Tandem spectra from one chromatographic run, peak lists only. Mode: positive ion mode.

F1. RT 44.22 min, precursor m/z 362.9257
{133.084 <255>, 135.087 <393>, 150.040 <110>, 158.090 <248>, 158.968 <999>, 162.055 <289>, 164.892 <83>, 206.124 <248>, 209.000 <303>, 210.059 <269>, 226.958 <792>, 250.181 <234>, 262.160 <179>, 265.137 <158>, 268.296 <331>, 275.137 <200>, 295.047 <276>, 309.902 <200>, 310.126 <289>, 343.208 <282>, 345.182 <110>, 360.369 <358>, 361.282 <276>, 361.326 <207>, 361.371 <276>}

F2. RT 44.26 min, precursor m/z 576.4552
{139.078 <355>, 145.099 <438>, 165.122 <380>, 166.077 <372>, 221.121 <347>, 239.126 <363>, 250.166 <413>, 254.145 <355>, 275.151 <314>, 298.181 <322>, 301.224 <339>, 302.222 <363>, 334.240 <322>, 335.076 <438>, 348.137 <380>, 421.123 <330>, 425.185 <413>, 425.271 <355>, 441.343 <330>, 479.356 <363>, 512.267 <396>, 513.338 <372>, 533.224 <339>, 541.350 <421>, 551.319 <446>, 551.856 <355>, 562.421 <339>, 572.715 <330>, 573.382 <454>, 573.419 <595>, 574.272 <429>, 574.390 <859>, 574.437 <454>, 574.469 <405>, 574.501 <454>, 576.456 <999>}

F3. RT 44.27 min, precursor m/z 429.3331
{91.073 <295>, 123.161 <349>, 136.118 <295>, 158.967 <283>, 180.988 <325>, 187.139 <337>, 188.106 <500>, 189.173 <295>, 201.168 <397>, 203.118 <265>, 207.176 <271>, 216.097 <277>, 216.139 <325>, 226.951 <999>, 231.151 <470>, 242.146 <355>, 259.244 <313>, 294.859 <277>, 317.276 <385>, 319.145 <283>, 356.219 <295>, 358.194 <271>, 375.210 <481>, 377.217 <445>, 383.250 <265>, 384.203 <283>, 385.228 <626>, 385.251 <265>, 391.343 <277>, 410.198 <265>, 415.252 <301>, 416.238 <319>, 417.260 <271>, 422.246 <331>, 427.303 <626>, 427.346 <512>}

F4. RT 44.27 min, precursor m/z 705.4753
{158.965 <297>, 184.073 <725>, 205.796 <333>, 213.117 <280>, 237.156 <321>, 247.203 <321>, 295.987 <285>, 350.430 <285>, 350.910 <315>, 356.212 <321>, 364.243 <321>, 398.328 <280>, 427.377 <351>, 430.911 <351>, 431.779 <327>, 472.282 <357>, 488.384 <303>, 511.452 <280>, 532.329 <315>, 551.348 <297>, 561.483 <660>, 578.674 <303>, 639.500 <518>, 649.429 <321>, 672.414 <291>, 681.431 <345>, 685.481 <303>, 686.408 <327>, 701.906 <303>, 702.141 <416>, 702.486 <666>, 702.963 <321>, 703.474 <589>, 703.542 <577>, 703.576 <380>, 705.479 <999>}

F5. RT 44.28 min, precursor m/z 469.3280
{84.068 <146>, 121.014 <114>, 137.033 <108>, 148.953 <116>, 172.112 <203>, 187.039 <363>, 188.043 <192>, 199.004 <108>, 205.040 <116>, 212.105 <127>, 218.168 <127>, 219.159 <119>, 219.185 <111>, 226.950 <135>, 234.989 <130>, 265.969 <227>, 291.909 <127>, 299.166 <114>, 306.272 <103>, 332.224 <106>, 340.205 <106>, 377.309 <116>, 397.808 <103>, 446.134 <106>, 446.919 <141>, 466.289 <192>, 466.333 <106>, 466.385 <114>, 467.102 <152>, 467.292 <284>, 467.356 <225>, 467.364 <130>, 467.681 <133>, 467.789 <122>, 467.823 <119>, 469.333 <999>}

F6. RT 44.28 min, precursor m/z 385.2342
{157.179 <16>, 158.991 <108>, 172.111 <102>, 173.122 <95>, 188.149 <145>, 219.872 <82>, 239.175 <131>, 252.176 <148>, 267.210 <89>, 285.275 <30>, 287.125 <92>, 294.077 <62>, 317.201 <108>, 320.144 <141>, 329.122 <92>, 331.195 <115>, 338.352 <115>, 339.355 <118>, 342.726 <115>, 343.131 <128>, 355.956 <145>, 367.338 <164>, 380.658 <66>, 383.220 <62>, 383.280 <230>, 385.236 <999>}

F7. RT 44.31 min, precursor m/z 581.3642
{84.069 <210>, 142.050 <210>, 146.071 <247>, 164.927 <243>, 165.011 <205>, 166.053 <201>, 174.041 <177>, 189.129 <205>, 253.168 <187>, 301.260 <177>, 324.870 <238>, 356.208 <215>, 385.263 <191>, 409.214 <224>, 411.461 <187>, 440.121 <196>, 441.327 <177>, 454.219 <238>, 459.357 <173>, 476.489 <205>, 515.238 <261>, 534.843 <215>, 543.254 <224>, 544.330 <205>, 563.366 <205>, 564.305 <229>, 571.342 <210>, 574.840 <201>, 578.498 <392>, 578.514 <313>, 579.348 <173>, 579.450 <261>, 579.481 <168>, 579.520 <303>, 579.580 <266>, 581.361 <999>}

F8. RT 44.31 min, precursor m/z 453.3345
{145.061 <512>, 155.022 <737>, 178.120 <637>, 187.040 <612>, 188.044 <337>, 208.152 <375>, 220.169 <362>, 249.006 <375>, 270.966 <500>, 282.266 <375>, 293.214 <375>, 299.296 <412>, 318.125 <425>, 320.861 <362>, 324.662 <649>, 345.236 <425>, 354.350 <562>, 385.177 <437>, 385.224 <512>, 395.157 <437>, 437.285 <425>, 448.967 <412>, 450.215 <549>, 450.287 <612>, 450.333 <425>, 450.409 <362>, 451.169 <437>, 451.241 <362>, 451.307 <425>, 451.335 <562>, 453.331 <999>}

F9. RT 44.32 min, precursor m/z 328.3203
{200.144 <370>, 202.114 <516>, 265.106 <460>, 268.279 <427>, 278.941 <382>, 294.141 <449>, 306.292 <269>, 307.281 <595>, 309.178 <135>, 310.302 <999>, 311.285 <449>, 312.285 <404>, 312.331 <269>, 317.093 <438>, 326.204 <393>, 326.251 <393>, 326.376 <348>}

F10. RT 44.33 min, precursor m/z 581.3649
{144.925 <119>, 154.090 <101>, 166.045 <117>, 172.115 <112>, 242.085 <109>, 294.864 <117>, 299.154 <109>, 336.152 <93>, 425.157 <96>, 445.044 <106>, 473.446 <112>, 482.309 <96>, 511.345 <130>, 514.250 <99>, 526.419 <117>, 540.259 <106>, 541.892 <104>, 545.374 <106>, 553.217 <122>, 562.393 <104>, 566.574 <99>, 568.384 <117>, 575.517 <119>, 577.393 <140>, 578.244 <106>, 578.396 <101>, 578.461 <174>, 578.512 <119>, 578.622 <101>, 579.244 <125>, 579.311 <99>, 579.382 <205>, 579.433 <236>, 579.525 <114>, 579.770 <127>, 581.368 <999>}

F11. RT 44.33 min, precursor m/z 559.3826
{99.058 <331>, 116.066 <288>, 135.124 <316>, 147.053 <345>, 156.951 <302>, 164.006 <374>, 165.162 <323>, 202.131 <323>, 206.086 <302>, 217.146 <359>, 234.099 <453>, 237.151 <402>, 258.149 <323>, 270.112 <302>, 278.148 <288>, 289.098 <323>, 303.164 <288>, 366.258 <280>, 372.967 <309>, 382.310 <395>, 410.151 <280>, 444.398 <323>, 495.313 <431>, 499.868 <338>, 526.259 <338>, 542.397 <388>, 542.489 <410>, 545.258 <316>, 556.369 <323>, 556.541 <338>, 556.899 <367>, 557.073 <280>, 557.397 <424>, 557.453 <618>, 557.716 <496>, 559.384 <999>}

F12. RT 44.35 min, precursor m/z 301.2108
{91.052 <326>, 99.957 <217>, 117.155 <114>, 122.112 <233>, 135.121 <254>, 146.126 <88>, 161.131 <119>, 209.080 <78>, 211.268 <212>, 211.997 <67>, 212.236 <321>, 212.898 <155>, 229.233 <124>, 240.230 <155>, 257.128 <280>, 281.064 <223>, 299.065 <135>, 299.144 <228>, 299.210 <140>, 299.261 <150>, 301.213 <999>}

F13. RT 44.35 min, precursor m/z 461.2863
{120.077 <228>, 147.121 <291>, 149.018 <308>, 153.006 <234>, 165.085 <211>, 177.092 <291>, 195.001 <320>, 235.092 <257>, 245.304 <217>, 295.814 <188>, 298.141 <285>, 303.920 <217>, 322.366 <211>, 327.171 <200>, 335.238 <194>, 346.312 <263>, 361.128 <320>, 361.207 <257>, 361.362 <194>, 378.173 <228>, 378.212 <245>, 379.264 <280>, 393.215 <342>, 395.972 <194>, 400.193 <228>, 409.346 <228>, 423.327 <291>, 423.401 <251>, 441.231 <200>, 458.321 <559>, 458.336 <205>, 458.351 <234>, 459.245 <531>, 459.344 <388>, 459.439 <331>, 461.291 <999>}

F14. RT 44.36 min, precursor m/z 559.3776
{133.104 <466>, 148.126 <427>, 170.814 <456>, 195.095 <388>, 201.126 <378>, 202.120 <592>, 217.140 <388>, 261.110 <359>, 283.246 <505>, 301.213 <572>, 307.142 <427>, 356.104 <398>, 361.301 <456>, 403.238 <456>, 406.221 <427>, 412.341 <437>, 463.222 <359>, 473.369 <388>, 489.353 <378>, 491.845 <475>, 492.207 <437>, 504.382 <388>, 520.546 <369>, 524.341 <378>, 543.389 <466>, 549.939 <514>, 555.835 <456>, 555.873 <407>, 556.433 <359>, 556.524 <922>, 557.317 <485>, 557.387 <466>, 557.410 <572>, 557.443 <893>, 557.496 <407>, 557.549 <999>}

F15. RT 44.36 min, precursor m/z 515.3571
{71.898 <774>, 107.949 <563>, 117.060 <732>, 164.917 <506>, 168.137 <703>, 177.010 <788>, 187.042 <591>, 192.093 <535>, 199.090 <535>, 201.107 <577>, 202.121 <535>, 205.054 <858>, 216.134 <689>, 218.154 <999>, 224.101 <535>, 232.183 <689>, 242.928 <535>, 282.182 <732>, 287.164 <577>, 324.100 <577>, 345.232 <647>, 347.008 <760>, 354.242 <549>, 358.254 <647>, 361.226 <549>, 415.241 <535>, 429.268 <535>, 430.323 <591>, 430.447 <774>, 471.100 <718>, 472.236 <774>, 483.332 <577>, 511.863 <535>, 513.310 <830>, 513.362 <647>, 513.705 <971>}

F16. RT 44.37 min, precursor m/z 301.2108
{111.948 <50>, 160.169 <33>, 185.087 <292>, 201.764 <243>, 212.234 <502>, 214.954 <50>, 237.893 <149>, 239.143 <221>, 286.154 <304>, 299.161 <447>, 301.211 <999>}

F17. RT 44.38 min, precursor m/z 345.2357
{113.104 <350>, 116.054 <350>, 136.073 <171>, 145.843 <209>, 163.149 <253>, 172.115 <276>, 172.972 <239>, 185.124 <246>, 234.102 <253>, 235.208 <216>, 245.111 <283>, 252.257 <216>, 260.166 <380>, 277.101 <186>, 300.787 <216>, 301.681 <186>, 302.067 <142>, 302.206 <216>, 327.193 <276>, 343.140 <276>, 343.228 <186>, 345.235 <999>}

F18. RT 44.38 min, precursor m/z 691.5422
{160.063 <298>, 175.123 <245>, 177.121 <292>, 186.124 <310>, 243.144 <409>, 261.197 <321>, 320.199 <421>, 322.194 <321>, 340.177 <275>, 356.228 <251>, 362.212 <310>, 379.245 <427>, 379.276 <321>, 389.250 <257>, 391.293 <543>, 395.250 <304>, 425.284 <286>, 473.329 <257>, 479.997 <304>, 520.831 <280>, 526.328 <327>, 549.542 <263>, 554.368 <263>, 605.417 <263>, 638.517 <292>, 647.396 <286>, 656.316 <304>, 656.947 <292>, 676.876 <257>, 687.453 <391>, 687.810 <327>, 688.164 <321>, 688.456 <853>, 689.471 <374>, 689.511 <999>, 691.537 <701>}

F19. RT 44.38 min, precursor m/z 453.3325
{87.973 <691>, 120.092 <489>, 124.934 <414>, 153.050 <340>, 159.066 <361>, 187.040 <500>, 189.035 <468>, 225.962 <319>, 228.144 <500>, 231.018 <542>, 232.144 <308>, 260.115 <298>, 269.208 <414>, 272.181 <393>, 282.274 <393>, 320.309 <319>, 338.189 <287>, 385.237 <478>, 391.300 <340>, 426.281 <308>, 437.193 <404>, 437.222 <287>, 446.471 <393>, 450.333 <351>, 450.392 <468>, 450.818 <457>, 451.315 <531>, 451.375 <468>, 451.794 <521>, 453.333 <999>}

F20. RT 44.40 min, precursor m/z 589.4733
{136.038 <338>, 137.133 <395>, 158.973 <314>, 180.070 <322>, 202.120 <709>, 216.133 <370>, 219.222 <500>, 279.224 <362>, 282.279 <362>, 332.179 <362>, 335.339 <370>, 380.663 <322>, 383.197 <306>, 408.220 <362>, 431.156 <298>, 451.329 <395>, 455.215 <306>, 460.380 <403>, 504.953 <411>, 518.293 <330>, 523.398 <338>, 529.347 <338>, 532.343 <387>, 533.243 <395>, 533.316 <403>, 543.402 <338>, 544.436 <322>, 548.401 <532>, 554.368 <999>, 574.449 <379>, 576.429 <314>, 577.474 <314>, 587.167 <306>, 587.407 <556>, 587.512 <354>, 587.531 <330>}

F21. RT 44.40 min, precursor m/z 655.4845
{159.116 <216>, 214.127 <227>, 231.039 <237>, 234.233 <247>, 268.728 <232>, 279.157 <263>, 292.288 <221>, 318.699 <335>, 336.742 <278>, 339.265 <273>, 345.150 <237>, 345.229 <252>, 350.177 <216>, 375.259 <340>, 383.290 <227>, 390.243 <211>, 399.286 <232>, 439.003 <206>, 445.250 <221>, 455.190 <211>, 486.383 <258>, 516.364 <211>, 612.440 <211>, 622.427 <227>, 622.549 <263>, 639.422 <232>, 651.277 <299>, 651.962 <237>, 652.181 <263>, 653.303 <221>, 653.400 <268>, 653.457 <216>, 653.522 <669>, 653.571 <433>, 653.934 <299>, 655.477 <999>}

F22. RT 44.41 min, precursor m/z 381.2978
{163.093 <143>, 171.847 <125>, 172.112 <176>, 212.234 <264>, 292.098 <166>, 301.204 <222>, 303.064 <120>, 316.123 <106>, 328.903 <162>, 352.257 <134>, 378.335 <236>, 379.221 <153>, 379.337 <180>, 381.294 <999>}

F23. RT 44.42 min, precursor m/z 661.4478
{123.056 <143>, 144.076 <171>, 232.132 <137>, 259.743 <140>, 265.132 <128>, 287.208 <143>, 297.342 <137>, 302.161 <125>, 309.285 <131>, 339.170 <137>, 339.917 <192>, 351.302 <128>, 353.209 <131>, 381.257 <161>, 383.228 <146>, 400.475 <128>, 409.257 <134>, 433.302 <137>, 437.197 <140>, 461.456 <149>, 464.318 <125>, 474.563 <128>, 485.380 <128>, 509.463 <131>, 529.274 <143>, 533.997 <146>, 594.271 <131>, 615.461 <134>, 641.490 <134>, 651.907 <143>, 658.100 <149>, 658.445 <131>, 658.502 <186>, 659.484 <356>, 659.521 <411>, 661.447 <999>}

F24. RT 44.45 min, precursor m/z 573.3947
{124.962 <200>, 129.063 <181>, 142.935 <251>, 147.094 <181>, 163.147 <177>, 165.088 <237>, 174.088 <205>, 195.095 <256>, 210.981 <195>, 218.064 <172>, 232.138 <186>, 235.122 <181>, 245.120 <205>, 258.149 <172>, 279.234 <172>, 285.294 <186>, 299.116 <205>, 324.218 <228>, 336.137 <177>, 351.220 <195>, 371.141 <200>, 380.256 <246>, 421.189 <256>, 425.317 <186>, 457.313 <177>, 485.327 <172>, 502.156 <195>, 504.271 <209>, 517.415 <223>, 526.318 <205>, 541.346 <186>, 554.466 <186>, 555.319 <172>, 570.409 <353>, 570.555 <172>, 573.402 <999>}

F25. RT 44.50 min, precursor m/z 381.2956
{172.119 <319>, 201.054 <294>, 240.159 <369>, 250.162 <277>, 281.255 <311>, 287.131 <361>, 295.237 <252>, 311.149 <302>, 343.126 <243>, 353.106 <269>, 363.255 <395>, 379.180 <285>, 379.210 <403>, 379.287 <160>, 379.340 <437>, 381.291 <999>}

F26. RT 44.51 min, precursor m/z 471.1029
{116.058 <119>, 128.146 <101>, 131.981 <134>, 142.938 <128>, 162.150 <180>, 172.116 <257>, 173.125 <140>, 188.113 <113>, 194.113 <199>, 208.072 <183>, 230.152 <113>, 243.148 <122>, 276.245 <101>, 286.047 <107>, 288.028 <113>, 293.102 <113>, 303.237 <150>, 326.032 <125>, 329.178 <104>, 329.286 <119>, 374.201 <168>, 377.315 <119>, 379.114 <107>, 385.287 <153>, 397.239 <113>, 404.201 <131>, 418.286 <98>, 429.281 <116>, 454.321 <119>, 455.063 <107>, 464.752 <125>, 469.251 <113>, 469.324 <525>, 469.401 <116>, 469.438 <128>, 471.104 <999>}

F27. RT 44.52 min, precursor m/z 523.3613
{101.039 <132>, 138.038 <141>, 163.114 <154>, 210.125 <169>, 221.147 <126>, 226.154 <166>, 245.142 <135>, 254.248 <123>, 261.113 <145>, 261.175 <132>, 301.129 <157>, 313.281 <120>, 353.109 <123>, 356.247 <129>, 364.855 <145>, 384.241 <123>, 386.228 <126>, 395.735 <163>, 398.294 <123>, 409.310 <114>, 425.351 <129>, 439.116 <191>, 453.334 <123>, 455.377 <117>, 479.306 <132>, 484.360 <120>, 484.434 <114>, 487.683 <160>, 512.342 <129>, 520.315 <200>, 520.839 <129>, 520.946 <132>, 521.348 <255>, 521.379 <409>, 521.434 <123>, 523.354 <999>}

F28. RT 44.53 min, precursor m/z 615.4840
{131.089 <271>, 137.058 <255>, 214.014 <234>, 237.142 <260>, 264.265 <282>, 269.032 <250>, 290.107 <244>, 301.217 <282>, 319.229 <223>, 333.209 <287>, 334.208 <218>, 345.248 <260>, 347.237 <229>, 350.320 <223>, 356.172 <218>, 366.201 <229>, 411.223 <234>, 445.334 <271>, 454.279 <218>, 487.433 <213>, 495.420 <303>, 501.350 <213>, 521.350 <234>, 533.308 <276>, 577.848 <239>, 578.307 <229>, 582.403 <250>, 583.401 <250>, 597.281 <276>, 601.426 <250>, 611.457 <276>, 612.426 <399>, 612.466 <404>, 613.332 <330>, 613.426 <999>, 613.520 <367>}

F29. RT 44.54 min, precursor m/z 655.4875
{149.098 <205>, 177.158 <214>, 197.989 <200>, 204.098 <214>, 216.140 <210>, 217.193 <219>, 239.161 <210>, 269.146 <224>, 286.094 <229>, 289.684 <219>, 301.205 <200>, 316.082 <210>, 319.179 <214>, 319.223 <229>, 335.220 <219>, 346.819 <224>, 350.338 <205>, 357.231 <346>, 377.244 <249>, 381.266 <229>, 388.976 <224>, 461.363 <205>, 481.371 <214>, 498.345 <210>, 501.310 <327>, 583.786 <244>, 589.464 <385>, 590.494 <292>, 618.539 <244>, 634.625 <205>, 651.451 <210>, 652.413 <224>, 653.424 <239>, 653.466 <468>, 653.527 <619>, 655.484 <999>}

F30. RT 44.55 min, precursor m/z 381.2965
{116.052 <347>, 121.850 <85>, 133.008 <271>, 140.139 <305>, 140.959 <415>, 172.120 <737>, 179.093 <339>, 192.182 <381>, 199.958 <279>, 227.022 <178>, 291.283 <262>, 307.156 <347>, 308.317 <195>, 312.142 <356>, 326.223 <313>, 330.377 <262>, 338.870 <102>, 339.152 <288>, 340.163 <339>, 352.202 <169>, 361.192 <119>, 365.293 <296>, 379.149 <279>, 379.255 <271>, 379.327 <296>, 381.297 <999>}

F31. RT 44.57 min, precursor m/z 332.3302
{95.078 <171>, 116.123 <19>, 129.958 <42>, 130.160 <175>, 149.125 <125>, 149.142 <65>, 158.098 <148>, 197.168 <118>, 200.147 <160>, 240.266 <289>, 242.121 <125>, 284.295 <216>, 297.240 <110>, 303.918 <148>, 312.073 <152>, 317.293 <148>, 330.100 <137>, 330.288 <129>, 332.332 <999>}

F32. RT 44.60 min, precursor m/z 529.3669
{123.044 <259>, 150.123 <280>, 166.089 <233>, 198.978 <380>, 229.201 <227>, 248.115 <222>, 249.195 <222>, 314.241 <201>, 322.072 <248>, 337.267 <307>, 347.232 <201>, 354.255 <211>, 377.078 <196>, 395.247 <349>, 431.316 <233>, 437.202 <227>, 460.379 <243>, 464.287 <211>, 467.257 <206>, 491.302 <201>, 512.334 <301>, 520.241 <201>, 522.347 <222>, 526.327 <206>, 527.167 <206>, 527.302 <476>, 527.337 <333>, 527.521 <233>, 529.373 <999>}

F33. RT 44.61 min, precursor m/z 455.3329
{89.008 <718>, 155.141 <593>, 174.122 <702>, 192.114 <640>, 200.156 <453>, 263.111 <453>, 282.298 <500>, 297.162 <640>, 303.218 <562>, 326.221 <484>, 337.241 <468>, 353.253 <437>, 378.330 <624>, 382.266 <640>, 385.145 <812>, 395.112 <609>, 397.333 <562>, 406.205 <531>, 410.198 <453>, 412.319 <952>, 413.260 <406>, 413.333 <671>, 413.370 <593>, 418.174 <733>, 425.357 <453>, 429.217 <702>, 436.219 <531>, 437.346 <359>, 441.351 <515>, 452.372 <593>, 453.228 <624>, 453.282 <468>, 453.323 <999>}

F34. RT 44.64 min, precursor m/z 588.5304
{128.092 <636>, 173.135 <772>, 192.078 <696>, 204.105 <605>, 212.116 <802>, 223.145 <621>, 226.149 <711>, 234.152 <954>, 252.208 <605>, 265.289 <878>, 278.180 <711>, 282.284 <848>, 293.178 <621>, 322.137 <787>, 336.172 <742>, 342.273 <681>, 350.169 <802>, 353.182 <757>, 402.721 <651>, 404.215 <651>, 415.332 <621>, 429.389 <666>, 456.849 <605>, 463.421 <605>, 501.776 <711>, 503.198 <727>, 531.920 <696>, 567.383 <681>, 571.436 <681>, 578.334 <711>, 585.361 <711>, 585.516 <999>, 586.304 <605>, 586.398 <742>, 586.476 <818>}

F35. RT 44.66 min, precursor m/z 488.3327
{123.123 <210>, 213.036 <206>, 222.080 <122>, 254.138 <172>, 264.053 <168>, 265.156 <141>, 265.286 <107>, 283.167 <141>, 289.249 <126>, 292.195 <149>, 315.960 <195>, 333.981 <114>, 342.270 <137>, 376.284 <145>, 385.187 <114>, 399.265 <118>, 402.195 <164>, 431.316 <149>, 431.390 <164>, 449.138 <137>, 457.295 <122>, 467.360 <114>, 468.185 <118>, 471.396 <179>, 473.341 <145>, 483.072 <114>, 485.360 <587>, 485.803 <164>, 486.259 <122>, 486.359 <480>, 486.399 <160>, 488.332 <999>}

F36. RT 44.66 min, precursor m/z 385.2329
{172.115 <324>, 177.133 <269>, 187.128 <276>, 202.045 <152>, 219.015 <96>, 283.180 <344>, 305.077 <179>, 317.148 <234>, 327.220 <227>, 333.201 <220>, 339.773 <145>, 343.133 <296>, 343.212 <179>, 344.034 <303>, 357.090 <172>, 366.180 <241>, 373.211 <172>, 377.808 <220>, 380.813 <138>, 383.273 <531>, 383.316 <276>, 385.235 <999>}

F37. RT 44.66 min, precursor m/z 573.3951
{187.144 <257>, 197.076 <221>, 198.152 <215>, 200.032 <341>, 205.192 <215>, 219.097 <323>, 223.098 <227>, 230.159 <257>, 242.127 <221>, 255.125 <281>, 269.024 <239>, 304.126 <263>, 307.206 <281>, 319.262 <317>, 341.252 <215>, 359.793 <263>, 380.297 <275>, 392.323 <263>, 410.411 <257>, 440.253 <215>, 499.378 <287>, 503.260 <263>, 504.247 <221>, 504.564 <269>, 506.182 <257>, 520.508 <221>, 521.343 <245>, 539.367 <227>, 555.440 <251>, 570.034 <359>, 570.243 <221>, 570.908 <311>, 571.345 <221>, 571.408 <508>, 571.438 <461>, 573.398 <999>}

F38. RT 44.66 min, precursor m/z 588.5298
{98.048 <276>, 178.095 <265>, 212.128 <248>, 216.151 <547>, 217.145 <215>, 219.200 <259>, 232.127 <309>, 239.083 <259>, 254.290 <226>, 263.240 <254>, 282.107 <248>, 302.163 <281>, 328.232 <254>, 330.064 <287>, 339.209 <215>, 363.173 <259>, 370.110 <281>, 411.375 <452>, 412.362 <320>, 432.246 <215>, 451.307 <232>, 486.220 <243>, 521.357 <287>, 547.437 <226>, 548.386 <331>, 549.411 <226>, 550.535 <232>, 573.430 <293>, 584.870 <259>, 585.410 <226>, 585.437 <287>, 585.454 <270>, 585.496 <425>, 586.496 <364>, 586.542 <259>, 588.535 <999>}

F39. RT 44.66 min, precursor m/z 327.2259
{169.081 <85>, 267.714 <58>, 325.266 <207>, 325.331 <260>, 327.227 <999>}

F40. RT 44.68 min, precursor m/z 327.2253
{254.118 <183>, 268.129 <125>, 307.271 <163>, 325.271 <240>, 327.227 <999>}

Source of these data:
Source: Mus musculus
Acquired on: maXis
Material: cecum
Data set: Autism MIA mouse model 20140808
Tags: proteomics
Repository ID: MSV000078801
